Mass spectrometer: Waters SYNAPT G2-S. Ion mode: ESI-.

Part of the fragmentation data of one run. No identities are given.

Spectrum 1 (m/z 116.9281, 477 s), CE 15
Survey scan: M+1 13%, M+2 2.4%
{"peaks": [[99.9249, 100], [100.9252, 36], [109.6789, 44], [116.9291, 99]]}

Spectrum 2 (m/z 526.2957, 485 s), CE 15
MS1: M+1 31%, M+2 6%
{"peaks": [[78.0018, 26], [78.9602, 28], [130.9670, 24], [152.9949, 36], [164.1535, 22], [198.0297, 26], [242.0823, 24], [257.2299, 70], [271.1030, 15], [279.2685, 26], [284.2666, 24], [301.2132, 29], [301.2200, 58], [302.2207, 25], [303.2284, 18], [305.2125, 24], [318.2947, 25], [323.2086, 36], [329.2539, 21], [330.9818, 20], [354.9831, 19], [381.4703, 23], [390.2052, 15], [391.2034, 15], [395.2569, 24], [401.1937, 23], [404.1557, 20], [433.2840, 15], [437.2732, 18], [438.2614, 30], [439.2838, 17], [454.7507, 18], [483.3181, 16], [486.1869, 45], [501.5844, 15], [526.2885, 100]]}

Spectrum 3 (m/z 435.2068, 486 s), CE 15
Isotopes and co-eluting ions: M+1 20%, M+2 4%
{"peaks": [[51.0522, 11], [84.0201, 11], [90.0359, 29], [100.9319, 15], [116.9256, 13], [125.8725, 13], [132.9602, 11], [151.9227, 13], [152.9962, 77], [154.0013, 17], [179.0344, 24], [198.9492, 20], [204.1501, 20], [223.8918, 11], [233.1489, 18], [236.8252, 18], [242.1237, 11], [255.2328, 11], [283.2621, 17], [285.1853, 20], [315.0037, 18], [333.8643, 13], [349.3142, 13], [356.1116, 18], [390.2412, 55], [390.3132, 18], [391.2857, 22], [392.2956, 12], [395.2569, 15], [401.1402, 11], [403.3058, 25], [420.1501, 15], [428.2278, 27], [435.2040, 100]]}

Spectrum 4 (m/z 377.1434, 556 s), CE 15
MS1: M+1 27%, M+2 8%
{"peaks": [[84.9324, 3], [84.9377, 4], [88.0408, 3], [96.9618, 5], [99.9258, 33], [100.9346, 20], [116.9286, 100], [117.9275, 18], [140.9285, 5], [142.9445, 3], [181.1604, 3], [183.0121, 16], [207.1898, 3], [226.0036, 3], [227.0028, 4], [230.0052, 4], [237.1485, 3], [241.0054, 5], [267.0249, 6], [267.0312, 6], [288.0482, 6], [297.1338, 3], [297.2424, 3], [311.1566, 3], [311.1676, 19], [312.1713, 4], [312.2587, 3], [313.1595, 3], [333.2648, 6], [341.1201, 9], [342.1188, 3], [359.1288, 8], [360.1319, 7], [377.1382, 21], [377.1485, 19]]}

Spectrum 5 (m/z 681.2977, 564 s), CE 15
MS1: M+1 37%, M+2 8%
{"peaks": [[152.9926, 10], [153.9536, 7], [177.1214, 6], [179.0133, 8], [200.1420, 9], [236.0300, 7], [277.1827, 6], [283.2690, 13], [284.1338, 8], [284.2666, 9], [333.2871, 10], [353.1483, 9], [354.1479, 11], [400.3498, 13], [431.1918, 6], [443.3056, 9], [448.1381, 9], [464.3219, 9], [510.3550, 7], [527.2856, 10], [536.9987, 6], [540.9921, 8], [543.2172, 10], [570.5635, 16], [614.3438, 10], [620.3819, 12], [620.3923, 16], [634.4172, 6], [634.6163, 8], [635.4384, 13], [635.5321, 7], [653.2917, 6], [654.3102, 16], [655.3091, 6], [663.3254, 8], [681.3025, 100]]}

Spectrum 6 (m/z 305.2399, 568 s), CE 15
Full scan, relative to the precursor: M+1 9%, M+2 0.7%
{"peaks": [[96.9596, 83], [116.9303, 53], [163.0748, 48], [165.0574, 45], [170.0444, 45], [171.1049, 38], [183.0120, 31], [197.0324, 55], [203.9300, 50], [241.9700, 100], [261.1057, 34], [265.2571, 40], [279.2297, 29], [279.3241, 34], [287.7365, 31], [298.3155, 45]]}

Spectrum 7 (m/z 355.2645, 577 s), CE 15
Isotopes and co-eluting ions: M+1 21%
{"peaks": [[75.9043, 6], [84.9385, 10], [116.9260, 14], [119.0477, 9], [122.0978, 6], [154.0973, 6], [183.0108, 11], [183.0161, 27], [197.0286, 5], [203.8459, 8], [204.0800, 6], [218.9526, 6], [231.0813, 5], [237.1396, 10], [241.1228, 6], [256.2346, 6], [269.2477, 5], [290.1277, 7], [311.1591, 17], [311.1671, 100], [311.2612, 12], [312.1622, 7], [312.1740, 5], [312.2987, 6], [323.1651, 8], [323.1719, 12], [325.2774, 12]]}

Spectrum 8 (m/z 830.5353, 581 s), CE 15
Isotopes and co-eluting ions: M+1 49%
{"peaks": [[78.9584, 4], [152.9961, 5], [168.0439, 8], [182.0240, 8], [229.1966, 4], [236.7983, 3], [238.0511, 4], [253.2169, 5], [255.2337, 5], [279.2310, 12], [279.2399, 6], [279.2459, 3], [281.2482, 61], [282.2509, 8], [283.2437, 18], [283.2627, 18], [284.2682, 4], [327.2352, 34], [328.2389, 13], [369.2298, 5], [745.4851, 5], [762.5157, 3], [769.6235, 29], [769.6425, 6], [770.5649, 4], [770.5769, 12], [770.6280, 28], [771.5833, 4], [771.6277, 19], [771.6397, 49], [772.5870, 17], [772.6422, 30], [773.5881, 8], [773.6594, 4], [812.5130, 3], [830.5358, 100]]}

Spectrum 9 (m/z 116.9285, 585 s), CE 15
{"peaks": [[99.9255, 95], [100.1345, 6], [100.9244, 8], [100.9319, 5], [101.9224, 4], [116.9280, 100]]}

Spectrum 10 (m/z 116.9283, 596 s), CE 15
{"peaks": [[99.9138, 33], [99.9261, 100], [100.9269, 42], [101.9310, 17]]}

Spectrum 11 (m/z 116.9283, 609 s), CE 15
{"peaks": [[99.9241, 83], [99.9288, 11], [100.9259, 16], [116.9286, 100]]}

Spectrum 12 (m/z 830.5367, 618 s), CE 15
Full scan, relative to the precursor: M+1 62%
{"peaks": [[152.9981, 6], [168.0439, 5], [238.0535, 11], [256.2335, 7], [279.2305, 17], [280.2339, 14], [281.2480, 60], [282.2533, 8], [283.2455, 33], [283.2613, 15], [288.8823, 5], [303.2306, 10], [311.2977, 6], [327.2332, 20], [328.2360, 16], [330.2385, 6], [348.2642, 5], [357.2769, 8], [494.0899, 5], [520.3022, 11], [522.3228, 6], [545.0131, 7], [605.6362, 7], [660.4188, 7], [710.7307, 7], [735.5283, 7], [769.6246, 10], [770.5730, 12], [771.4284, 6], [771.6448, 37], [772.1632, 7], [772.6437, 43], [772.6602, 9], [773.5839, 9], [811.4990, 7], [830.5336, 100]]}

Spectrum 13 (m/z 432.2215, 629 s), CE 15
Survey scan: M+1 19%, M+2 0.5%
{"peaks": [[79.9571, 25], [81.9527, 4], [93.9733, 7], [106.9800, 8], [122.9627, 3], [124.0069, 100], [126.0047, 5], [204.0297, 3], [206.0489, 5], [217.0466, 5], [253.2841, 5], [257.8835, 9], [258.0801, 3], [287.0970, 5], [297.1024, 5], [306.3146, 4], [307.1573, 4], [322.2305, 5], [353.3077, 3], [354.1806, 4], [369.8316, 3], [377.2677, 5], [429.4951, 5], [432.2198, 92]]}

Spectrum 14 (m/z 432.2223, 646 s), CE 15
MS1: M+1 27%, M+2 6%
{"peaks": [[79.9572, 30], [80.9566, 8], [124.0077, 62], [125.0098, 4], [127.1118, 5], [128.1121, 4], [150.9925, 4], [151.9977, 8], [156.8488, 5], [165.1169, 3], [204.0350, 3], [212.0162, 5], [229.0412, 6], [261.2873, 3], [264.0080, 7], [266.9976, 4], [283.0772, 5], [323.6793, 9], [328.3989, 4], [373.9407, 4], [397.2927, 3], [432.2217, 100]]}

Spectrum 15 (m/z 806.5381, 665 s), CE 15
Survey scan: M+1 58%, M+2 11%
{"peaks": [[177.1665, 3], [182.0211, 4], [191.1128, 4], [231.2102, 4], [255.2343, 14], [256.2354, 8], [259.2452, 11], [260.2461, 8], [279.2385, 5], [281.2496, 36], [282.2499, 8], [284.2496, 4], [303.2339, 67], [304.2345, 12], [319.2630, 4], [327.2308, 10], [328.2348, 19], [329.2491, 14], [345.2441, 4], [374.7842, 4], [409.2355, 3], [443.8190, 4], [452.2758, 4], [477.2812, 5], [480.6737, 5], [489.0351, 4], [494.2848, 5], [521.3143, 4], [542.2878, 3], [638.7961, 3], [720.4734, 5], [762.5400, 4], [780.5142, 4], [789.5107, 6], [796.0000, 5], [806.5390, 100]]}

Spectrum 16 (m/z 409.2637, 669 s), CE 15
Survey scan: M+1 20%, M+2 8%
{"peaks": [[94.9796, 4], [133.9916, 4], [244.9831, 5], [312.1294, 3], [328.0714, 4], [328.2262, 5], [409.2651, 100]]}

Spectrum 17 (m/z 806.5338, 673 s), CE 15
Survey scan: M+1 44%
{"peaks": [[78.9578, 2], [149.1289, 1], [152.9950, 2], [168.8392, 2], [213.8987, 1], [217.2536, 2], [223.9678, 2], [230.1992, 2], [255.2321, 16], [256.2359, 5], [259.2430, 4], [281.2494, 16], [282.2508, 4], [283.2435, 4], [284.2445, 2], [303.2319, 22], [304.2363, 5], [305.2331, 2], [327.2330, 10], [328.2369, 5], [329.2469, 6], [392.1727, 3], [415.6721, 2], [494.2903, 3], [520.3007, 2], [567.2953, 2], [586.6183, 3], [593.5798, 2], [605.5718, 2], [615.3798, 2], [755.7891, 2], [762.5060, 4], [763.5162, 2], [791.5102, 1], [793.6820, 2], [806.5330, 100]]}

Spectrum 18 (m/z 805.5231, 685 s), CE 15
{"peaks": [[152.9967, 4], [182.0242, 3], [205.1971, 3], [229.1957, 3], [238.0497, 8], [255.2335, 65], [256.2370, 19], [259.2461, 6], [274.2153, 3], [279.2343, 10], [280.2352, 10], [281.2470, 33], [282.2447, 3], [282.2543, 4], [283.2433, 36], [284.2464, 8], [285.2545, 7], [303.2333, 56], [304.2375, 14], [327.2336, 40], [328.2354, 6], [329.2375, 6], [329.2509, 9], [494.2888, 10], [521.3100, 3], [524.2900, 4], [742.5399, 3], [743.5422, 4], [744.5427, 6], [744.5659, 3], [745.5555, 3], [750.8863, 3], [762.5174, 3], [789.5140, 3], [803.5732, 3], [805.5241, 100]]}

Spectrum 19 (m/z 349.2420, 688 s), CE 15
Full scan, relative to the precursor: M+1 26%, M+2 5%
{"peaks": [[95.9495, 2], [96.9595, 20], [97.0844, 1], [97.0990, 4], [98.9584, 1], [179.0399, 2], [197.0256, 1], [211.9917, 1], [234.2090, 1], [234.8402, 1], [281.0471, 1], [305.1112, 1], [327.3331, 1], [349.2421, 100]]}

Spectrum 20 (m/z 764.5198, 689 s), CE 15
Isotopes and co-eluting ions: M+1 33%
{"peaks": [[255.2326, 16], [259.2433, 7], [281.2493, 36], [283.2641, 4], [284.2491, 5], [285.2616, 4], [303.2332, 100], [304.2362, 15], [327.2322, 6], [328.2368, 6], [329.2476, 9], [330.2498, 4], [478.2915, 5], [764.5119, 26], [764.5250, 67]]}

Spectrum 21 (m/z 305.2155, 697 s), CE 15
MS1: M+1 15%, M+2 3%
{"peaks": [[234.9470, 1], [239.2368, 2], [244.0047, 4], [260.9837, 2], [272.1141, 3], [282.2599, 1], [305.2157, 100]]}

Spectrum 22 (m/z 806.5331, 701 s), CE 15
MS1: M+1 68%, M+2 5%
{"peaks": [[152.9964, 4], [182.0213, 4], [226.9121, 2], [230.2040, 1], [255.2322, 12], [256.2375, 12], [259.2437, 6], [273.9911, 1], [281.2492, 19], [281.8611, 2], [283.2357, 2], [283.2470, 5], [284.2478, 2], [285.2547, 2], [303.2338, 26], [304.2348, 10], [305.2360, 2], [327.2351, 4], [328.2346, 3], [329.2515, 4], [417.2422, 2], [436.1219, 2], [494.2923, 3], [495.2942, 2], [515.9366, 1], [520.3057, 2], [521.3084, 2], [524.2764, 1], [605.0277, 2], [610.4059, 2], [648.5052, 1], [680.1876, 1], [681.9677, 1], [721.4806, 2], [762.5137, 2], [806.5339, 100]]}

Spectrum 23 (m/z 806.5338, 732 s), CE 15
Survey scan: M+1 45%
{"peaks": [[152.9954, 2], [182.0226, 2], [224.0673, 2], [229.1997, 3], [255.2336, 16], [256.2361, 8], [257.2420, 2], [259.2440, 4], [281.2484, 31], [282.2498, 4], [283.2435, 7], [283.2500, 3], [283.6866, 2], [284.2464, 8], [303.2323, 53], [304.2361, 5], [319.3114, 2], [327.2358, 7], [328.2320, 8], [328.2398, 6], [329.2451, 2], [330.2505, 2], [422.3384, 2], [502.2996, 3], [520.3026, 4], [616.3450, 2], [696.9780, 2], [728.8039, 2], [745.5609, 7], [746.5706, 6], [751.6778, 2], [804.5123, 2], [806.5324, 100]]}

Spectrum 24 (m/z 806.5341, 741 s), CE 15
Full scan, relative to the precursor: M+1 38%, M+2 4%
{"peaks": [[78.9573, 2], [152.9948, 5], [207.2057, 2], [220.1476, 2], [229.1974, 2], [255.2309, 7], [255.2360, 11], [256.2364, 9], [257.2385, 3], [259.2431, 7], [281.2504, 24], [282.2513, 14], [283.2436, 10], [283.2540, 2], [284.2486, 8], [303.2326, 34], [304.2372, 10], [305.2445, 2], [327.2341, 16], [328.2375, 7], [329.2411, 2], [329.2512, 4], [330.2567, 2], [438.8328, 2], [446.0099, 2], [491.2720, 3], [494.2854, 2], [494.2947, 3], [544.1412, 2], [703.9288, 3], [714.2971, 2], [744.5535, 2], [745.5894, 2], [768.0349, 2], [804.5176, 5], [806.5356, 100]]}

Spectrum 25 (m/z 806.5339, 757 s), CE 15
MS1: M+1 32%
{"peaks": [[120.9670, 7], [152.9937, 3], [154.8507, 3], [182.0200, 4], [182.0277, 3], [239.2269, 2], [255.2341, 21], [256.2389, 6], [259.2396, 7], [259.2480, 3], [272.1779, 3], [281.2490, 31], [281.8011, 4], [281.8156, 3], [282.2516, 10], [283.2432, 3], [283.2683, 4], [284.2517, 11], [287.0028, 3], [303.2359, 29], [304.0714, 3], [304.2344, 6], [327.2336, 10], [328.2374, 17], [329.2438, 5], [409.7744, 2], [494.2915, 9], [495.2976, 5], [521.3182, 2], [570.8781, 3], [664.1173, 3], [745.5555, 5], [745.5698, 3], [804.5186, 5], [806.5225, 41], [806.5352, 100]]}

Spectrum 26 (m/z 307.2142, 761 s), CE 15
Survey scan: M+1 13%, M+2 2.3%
{"peaks": [[79.9583, 6], [81.9529, 2], [81.9620, 2], [96.9604, 13], [119.0498, 2], [131.9349, 1], [133.0395, 3], [148.9004, 2], [181.7965, 2], [183.0109, 12], [183.0163, 6], [216.1383, 3], [256.7194, 3], [287.7266, 2], [307.2121, 100]]}

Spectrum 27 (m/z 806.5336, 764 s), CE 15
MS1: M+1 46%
{"peaks": [[152.9974, 3], [229.1920, 2], [230.1979, 3], [255.2309, 14], [256.2386, 14], [259.2453, 2], [279.2325, 6], [281.2478, 24], [282.2542, 3], [283.2444, 13], [283.2641, 3], [284.2476, 5], [285.2537, 3], [303.2339, 34], [304.2380, 9], [305.2548, 2], [307.8502, 6], [327.2273, 5], [327.2349, 5], [327.2423, 2], [328.2372, 15], [329.2449, 2], [329.2532, 2], [391.2234, 3], [421.7347, 2], [463.3051, 2], [494.2926, 2], [495.2939, 4], [592.9255, 2], [597.3859, 3], [681.1951, 3], [745.5550, 3], [760.2367, 2], [789.5098, 3], [804.5168, 2], [806.5334, 100]]}

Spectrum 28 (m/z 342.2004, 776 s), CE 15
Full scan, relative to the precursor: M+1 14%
{"peaks": [[119.0500, 11], [120.0525, 4], [183.0115, 8], [184.0145, 17], [185.0082, 100], [185.0182, 13], [186.0112, 16], [187.0114, 3], [199.0250, 4], [342.2007, 57]]}

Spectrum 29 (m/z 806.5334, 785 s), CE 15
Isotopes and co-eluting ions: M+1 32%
{"peaks": [[130.8281, 22], [152.9979, 28], [182.0231, 18], [205.1957, 9], [255.2319, 75], [281.2449, 50], [282.2501, 11], [283.2630, 27], [284.2703, 9], [285.2684, 9], [301.2132, 16], [303.2344, 98], [304.2357, 8], [327.2300, 27], [327.2378, 8], [329.2421, 15], [339.1184, 9], [349.2703, 10], [361.3880, 11], [450.5074, 8], [508.5250, 15], [520.3085, 10], [524.2718, 8], [571.9691, 9], [606.0980, 8], [643.7208, 16], [722.7855, 8], [738.5062, 14], [743.5529, 10], [746.5723, 10], [747.5666, 17], [747.5788, 41], [748.5778, 13], [804.5213, 11], [806.5232, 100], [806.5352, 100]]}

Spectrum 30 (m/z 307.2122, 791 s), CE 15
{"peaks": [[79.9571, 9], [80.9544, 1], [81.9527, 5], [96.9596, 6], [98.9545, 2], [119.0504, 4], [122.0702, 2], [137.0143, 2], [170.0013, 2], [183.0133, 5], [184.0204, 2], [185.9950, 3], [191.0708, 3], [205.2171, 1], [207.0968, 2], [246.7723, 2], [247.2046, 2], [252.7868, 2], [295.2655, 2], [307.2133, 100]]}
